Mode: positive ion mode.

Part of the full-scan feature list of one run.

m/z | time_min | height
158.965 | 0.25 | 7.1e1
130.969 | 0.26 | 4.3e1
158.961 | 0.53 | 6.2e1
113.966 | 0.60 | 4.1e1
642.883 | 0.69 | 1.4e2
112.009 | 0.70 | 2.9e2
224.994 | 0.70 | 1.7e2
384.932 | 0.70 | 1.6e2
114.990 | 0.70 | 1.2e2
672.838 | 0.70 | 8.9e1
270.949 | 0.70 | 7.1e1
411.929 | 0.70 | 6.2e1
452.902 | 0.70 | 6.1e1
525.906 | 0.70 | 5.8e1
613.889 | 0.70 | 5.3e1
555.868 | 0.70 | 4.2e1
223.990 | 0.71 | 5.0e2
638.888 | 0.71 | 2.7e2
111.011 | 0.71 | 2.7e2
200.976 | 0.71 | 2.7e2
641.889 | 0.71 | 2.4e2
225.990 | 0.71 | 2.0e2
382.934 | 0.71 | 2.0e2
268.952 | 0.71 | 1.5e2
151.038 | 0.71 | 1.4e2
213.918 | 0.71 | 1.4e2
383.935 | 0.71 | 1.3e2
671.837 | 0.71 | 1.2e2
183.967 | 0.71 | 1.2e2
669.838 | 0.71 | 1.2e2
202.974 | 0.71 | 1.2e2
184.963 | 0.71 | 1.2e2
670.852 | 0.71 | 1.1e2
643.873 | 0.71 | 9.5e1
269.955 | 0.71 | 7.0e1
412.925 | 0.71 | 6.8e1
296.949 | 0.71 | 6.5e1
112.971 | 0.71 | 6.2e1
100.027 | 0.71 | 5.9e1
231.926 | 0.71 | 5.6e1
110.266 | 0.71 | 4.8e1
243.020 | 0.71 | 4.3e1
128.021 | 0.72 | 1.6e2
410.933 | 0.72 | 7.9e1
524.912 | 0.72 | 6.7e1
415.880 | 0.72 | 6.5e1
299.906 | 0.72 | 6.2e1
129.039 | 0.72 | 5.9e1
450.904 | 0.72 | 5.2e1
140.964 | 0.73 | 1.5e2
255.946 | 0.73 | 6.6e1
526.761 | 0.77 | 3.8e2
442.800 | 0.77 | 2.6e2
528.756 | 0.77 | 1.6e2
778.648 | 0.77 | 1.0e2
862.605 | 0.77 | 1.0e2
946.566 | 0.77 | 9.9e1
358.842 | 0.77 | 8.4e1
1032.517 | 0.77 | 8.4e1
1030.529 | 0.77 | 7.6e1
542.733 | 0.78 | 9.6e2
274.878 | 0.78 | 2.6e2
374.813 | 0.78 | 1.5e2
710.658 | 0.78 | 1.5e2
610.723 | 0.78 | 1.1e2
190.915 | 0.78 | 8.9e1
207.895 | 0.78 | 5.8e1
1118.475 | 0.78 | 4.8e1
1286.393 | 0.78 | 4.3e1
290.848 | 0.79 | 2.7e3
206.883 | 0.79 | 1.6e3
122.924 | 0.79 | 9.2e2
292.850 | 0.79 | 8.8e2
458.773 | 0.79 | 7.2e2
208.888 | 0.79 | 4.8e2
632.656 | 0.79 | 2.6e2
716.620 | 0.79 | 2.5e2
718.616 | 0.79 | 1.8e2
124.926 | 0.79 | 1.7e2
800.583 | 0.79 | 1.4e2
546.733 | 0.79 | 1.1e2
294.850 | 0.79 | 1.1e2
1130.463 | 0.79 | 8.3e1
966.531 | 0.79 | 7.1e1
1034.525 | 0.79 | 5.4e1
1090.472 | 0.79 | 4.7e1
214.844 | 0.79 | 9.7e1
1208.419 | 0.79 | 5.7e1
212.849 | 0.81 | 3.3e2
175.122 | 0.81 | 1.8e2
105.113 | 0.82 | 1.2e2
133.067 | 0.82 | 8.2e1
147.077 | 0.83 | 7.3e2
305.141 | 0.83 | 2.1e2
134.048 | 0.83 | 1.0e2
130.048 | 0.84 | 4.6e2
186.021 | 0.85 | 5.7e1
120.067 | 0.85 | 4.5e1
148.060 | 0.85 | 5.7e2
104.072 | 0.85 | 2.1e2
102.057 | 0.85 | 1.2e2
149.067 | 0.86 | 6.2e1
247.060 | 0.86 | 4.5e1
177.064 | 0.87 | 7.9e1
219.030 | 0.88 | 1.5e2
455.120 | 0.89 | 6.6e2
381.084 | 0.90 | 2.1e2
159.058 | 0.90 | 5.8e1
116.071 | 0.91 | 3.0e2
247.045 | 0.91 | 5.6e1
263.020 | 0.92 | 4.0e2
193.074 | 0.92 | 7.0e1
111.046 | 0.92 | 5.3e1
489.194 | 0.93 | 1.3e2
1407.448 | 0.93 | 5.8e1
543.136 | 0.94 | 7.7e2
382.086 | 0.94 | 5.2e2
343.129 | 0.94 | 3.3e2
335.070 | 0.94 | 3.2e2
365.108 | 0.94 | 2.6e2
490.185 | 0.94 | 2.1e2
145.052 | 0.94 | 2.0e2
276.125 | 0.94 | 1.9e2
163.064 | 0.94 | 1.2e2
1047.321 | 0.94 | 8.1e1
867.270 | 0.94 | 7.9e1
109.030 | 0.94 | 5.9e1
712.709 | 0.94 | 4.2e1
885.258 | 0.95 | 5.2e1
558.086 | 0.95 | 4.7e1
127.042 | 0.96 | 2.0e2
738.156 | 0.96 | 1.5e2
476.168 | 0.96 | 9.5e1
576.107 | 0.96 | 9.1e1
783.219 | 0.96 | 6.7e1
541.140 | 0.96 | 6.2e1
383.085 | 0.96 | 4.0e2
724.203 | 0.96 | 5.7e1
337.091 | 0.96 | 4.2e1
836.130 | 0.96 | 4.1e1
396.040 | 0.97 | 9.4e1
837.131 | 0.97 | 5.1e1
517.013 | 0.99 | 5.7e1
859.134 | 0.99 | 4.8e1
118.088 | 1.01 | 7.9e1
185.011 | 1.08 | 5.7e1
130.052 | 1.08 | 5.6e1
277.036 | 1.11 | 4.4e1
277.976 | 1.12 | 6.5e1
148.061 | 1.16 | 4.5e1
276.126 | 1.17 | 4.2e1
141.961 | 1.20 | 4.1e1
263.021 | 1.25 | 5.2e1
118.088 | 1.29 | 1.1e2
348.072 | 1.30 | 7.4e2
217.134 | 1.30 | 6.2e1
364.066 | 1.31 | 6.4e1
161.093 | 1.31 | 6.2e1
277.037 | 1.31 | 5.0e1
185.010 | 1.33 | 1.8e2
141.960 | 1.39 | 4.6e1
133.034 | 1.41 | 6.6e1
150.061 | 1.42 | 1.0e2
141.963 | 1.45 | 4.7e1
143.036 | 1.47 | 4.4e1
449.980 | 1.47 | 4.4e1
169.016 | 1.48 | 1.4e2
222.064 | 1.48 | 4.6e1
393.989 | 1.49 | 1.7e2
438.986 | 1.49 | 1.3e2
157.016 | 1.49 | 5.3e1
337.095 | 1.50 | 2.9e2
437.978 | 1.50 | 1.9e2
139.004 | 1.50 | 1.7e2
129.018 | 1.50 | 1.7e2
111.010 | 1.50 | 5.9e1
157.019 | 1.50 | 4.4e1
322.089 | 1.51 | 4.1e1
130.053 | 1.58 | 5.7e1
322.093 | 1.72 | 9.8e1
130.053 | 1.73 | 4.9e1
141.961 | 1.76 | 5.7e1
322.089 | 1.81 | 1.0e2
332.139 | 1.83 | 2.2e2
113.036 | 1.84 | 8.8e1
158.964 | 1.84 | 4.6e1
182.081 | 1.87 | 4.3e2
165.057 | 1.87 | 2.5e2
613.164 | 1.87 | 1.6e2
123.045 | 1.87 | 5.2e1
229.162 | 1.87 | 4.8e1
307.083 | 1.88 | 2.4e2
136.077 | 1.88 | 1.4e2
289.980 | 1.88 | 5.4e1
147.049 | 1.88 | 5.2e1
355.080 | 1.88 | 4.0e1
101.025 | 1.89 | 1.2e2
408.005 | 1.89 | 7.1e1
348.076 | 1.95 | 1.7e2
132.103 | 1.96 | 2.6e2
269.114 | 1.98 | 2.3e2
136.064 | 1.98 | 2.2e2
141.963 | 2.01 | 4.6e1
132.102 | 2.05 | 3.8e2
152.059 | 2.05 | 7.1e1
141.960 | 2.09 | 5.5e1
334.167 | 2.12 | 4.8e1
229.157 | 2.17 | 6.3e1
141.963 | 2.21 | 4.7e1
141.960 | 2.27 | 4.6e1
130.971 | 2.35 | 4.1e1
158.964 | 2.37 | 7.0e1
141.965 | 2.37 | 4.4e1
113.966 | 2.38 | 4.3e1
128.955 | 2.48 | 4.1e1
120.080 | 2.55 | 3.9e2
121.087 | 2.55 | 5.9e1
166.087 | 2.56 | 3.9e2
130.968 | 2.62 | 4.1e1
369.998 | 2.65 | 4.6e1
220.122 | 2.71 | 2.0e2
141.960 | 2.76 | 4.3e1
219.055 | 2.85 | 1.1e2
141.965 | 2.89 | 4.1e1
474.181 | 2.92 | 2.3e2
319.143 | 2.93 | 4.7e1
130.970 | 3.02 | 4.5e1
231.174 | 3.09 | 4.3e1
141.961 | 3.09 | 4.1e1
235.153 | 3.09 | 4.1e1
448.200 | 3.14 | 2.6e2
113.967 | 3.16 | 4.9e1
205.100 | 3.19 | 1.4e2
188.072 | 3.20 | 3.3e2
307.173 | 3.24 | 4.7e1
562.254 | 3.26 | 4.6e1
128.958 | 3.42 | 4.3e1
130.971 | 3.44 | 4.8e1
113.967 | 3.45 | 4.9e1
130.968 | 3.46 | 4.1e1
158.965 | 3.48 | 8.2e1
611.170 | 3.50 | 5.9e1
613.147 | 3.59 | 7.8e1
581.150 | 3.60 | 4.3e3
608.109 | 3.60 | 6.5e1
579.148 | 3.60 | 6.1e1
1215.222 | 3.60 | 6.0e1
1214.214 | 3.60 | 4.3e1
436.182 | 3.61 | 1.4e2
113.969 | 3.64 | 5.1e1
158.966 | 3.66 | 8.6e1
113.965 | 3.69 | 4.2e1
141.962 | 3.75 | 4.3e1
595.168 | 3.78 | 1.1e2
582.158 | 3.79 | 2.2e3
563.140 | 3.79 | 9.9e1
608.110 | 3.79 | 6.8e1
607.605 | 3.79 | 5.4e1
581.143 | 3.80 | 5.8e3
1161.314 | 3.80 | 1.4e2
579.142 | 3.80 | 1.1e2
563.149 | 3.80 | 1.0e2
1214.215 | 3.80 | 8.9e1
680.086 | 3.80 | 5.4e1
681.088 | 3.80 | 4.7e1
1163.326 | 3.80 | 4.5e1
580.146 | 3.81 | 1.5e2
613.145 | 3.81 | 1.4e2
1215.237 | 3.81 | 7.8e1
406.167 | 3.83 | 1.0e2
608.118 | 3.85 | 6.1e1
635.069 | 3.85 | 4.0e1
634.078 | 3.86 | 6.0e1
245.189 | 3.86 | 5.4e1
565.155 | 3.88 | 3.8e3
566.165 | 3.88 | 1.2e3
614.169 | 3.92 | 1.5e2
643.154 | 3.92 | 1.2e2
665.093 | 3.92 | 1.1e2
612.171 | 3.92 | 2.3e3
449.114 | 3.92 | 1.6e2
665.085 | 3.92 | 1.4e2
1221.325 | 3.92 | 1.2e2
1274.246 | 3.92 | 9.2e1
609.155 | 3.92 | 7.5e1
1275.233 | 3.92 | 7.0e1
610.157 | 3.93 | 1.5e2
633.153 | 3.93 | 4.1e1
595.171 | 3.99 | 1.6e2
337.058 | 3.99 | 6.5e1
581.160 | 4.00 | 1.0e2
130.970 | 4.03 | 5.7e1
113.969 | 4.03 | 4.1e1
664.079 | 4.04 | 5.8e1
665.093 | 4.05 | 5.5e1
619.078 | 4.05 | 4.7e1
566.162 | 4.06 | 2.5e3
547.148 | 4.06 | 2.0e2
1129.312 | 4.06 | 1.2e2
1693.473 | 4.06 | 7.5e1
245.192 | 4.06 | 7.0e1
618.075 | 4.06 | 6.3e1
592.117 | 4.06 | 4.5e1
727.214 | 4.08 | 8.1e1
339.067 | 4.08 | 1.3e3
340.081 | 4.08 | 2.7e2
956.145 | 4.08 | 7.4e1
727.224 | 4.08 | 4.7e1
611.167 | 4.09 | 9.7e1
787.234 | 4.09 | 4.7e1
449.107 | 4.11 | 1.6e3
450.117 | 4.11 | 4.1e2
448.100 | 4.13 | 6.7e1
773.199 | 4.14 | 7.9e2
565.154 | 4.15 | 4.1e3
547.146 | 4.16 | 1.5e2
1182.216 | 4.16 | 5.0e1
655.199 | 4.22 | 5.6e1
235.175 | 4.25 | 1.0e3
236.187 | 4.26 | 2.6e2
596.175 | 4.28 | 2.3e3
433.120 | 4.28 | 2.2e2
648.084 | 4.28 | 1.7e2
1242.245 | 4.28 | 1.1e2
1244.253 | 4.28 | 5.1e1
650.094 | 4.29 | 4.5e1
617.152 | 4.30 | 5.4e1
480.227 | 4.34 | 3.7e2
128.956 | 4.34 | 4.8e1
579.173 | 4.35 | 1.7e2
757.203 | 4.38 | 1.3e3
179.074 | 4.38 | 7.3e1
113.969 | 4.38 | 4.6e1
197.084 | 4.38 | 4.4e1
565.161 | 4.39 | 1.5e2
647.166 | 4.41 | 6.1e1
787.214 | 4.41 | 2.9e3
626.186 | 4.41 | 2.6e3
482.241 | 4.41 | 2.7e2
678.095 | 4.41 | 1.6e2
679.102 | 4.42 | 1.1e2
1302.264 | 4.42 | 7.2e1
535.151 | 4.44 | 3.1e2
130.969 | 4.45 | 4.0e1
480.228 | 4.46 | 3.5e2
303.056 | 4.46 | 4.1e1
611.167 | 4.47 | 1.8e2
580.187 | 4.47 | 5.1e1
483.252 | 4.51 | 4.2e1
626.196 | 4.52 | 5.2e1
683.152 | 4.52 | 4.1e2
433.119 | 4.55 | 2.8e2
130.972 | 4.55 | 4.6e1
757.202 | 4.57 | 9.9e2
787.214 | 4.58 | 8.8e2
128.954 | 4.58 | 4.4e1
579.179 | 4.59 | 1.4e2
581.153 | 4.61 | 1.1e2
347.172 | 4.62 | 8.7e1
339.076 | 4.63 | 1.1e2
669.170 | 4.64 | 8.3e1
593.151 | 4.64 | 7.7e1
341.144 | 4.64 | 7.5e1
503.197 | 4.65 | 3.0e2
520.200 | 4.65 | 9.0e1
311.133 | 4.65 | 9.0e1
538.229 | 4.65 | 6.9e1
147.046 | 4.68 | 1.5e2
463.128 | 4.71 | 3.5e2
449.110 | 4.73 | 9.5e2
479.125 | 4.76 | 1.4e2
147.046 | 4.83 | 5.1e1
854.141 | 4.84 | 6.1e1
855.147 | 4.84 | 5.9e1
801.230 | 4.85 | 5.7e3
741.208 | 4.85 | 9.4e2
177.057 | 4.85 | 5.7e1
771.219 | 4.87 | 5.6e3
825.140 | 4.88 | 7.1e1
824.140 | 4.89 | 6.1e1
655.191 | 4.90 | 1.4e2
128.955 | 4.91 | 4.1e1
130.969 | 4.94 | 5.5e1
700.195 | 4.99 | 4.7e1
639.198 | 5.03 | 5.6e2
609.187 | 5.06 | 1.6e2
128.954 | 5.07 | 4.2e1
577.162 | 5.09 | 2.5e2
141.965 | 5.09 | 4.3e1
625.181 | 5.11 | 2.6e2
741.213 | 5.12 | 8.8e1
595.175 | 5.12 | 8.7e1
317.035 | 5.12 | 6.3e1
787.216 | 5.14 | 7.4e1
801.236 | 5.15 | 9.4e1
772.219 | 5.16 | 6.0e1
433.120 | 5.19 | 1.3e2
141.960 | 5.19 | 5.1e1
353.094 | 5.23 | 1.8e2
859.197 | 5.25 | 2.8e2
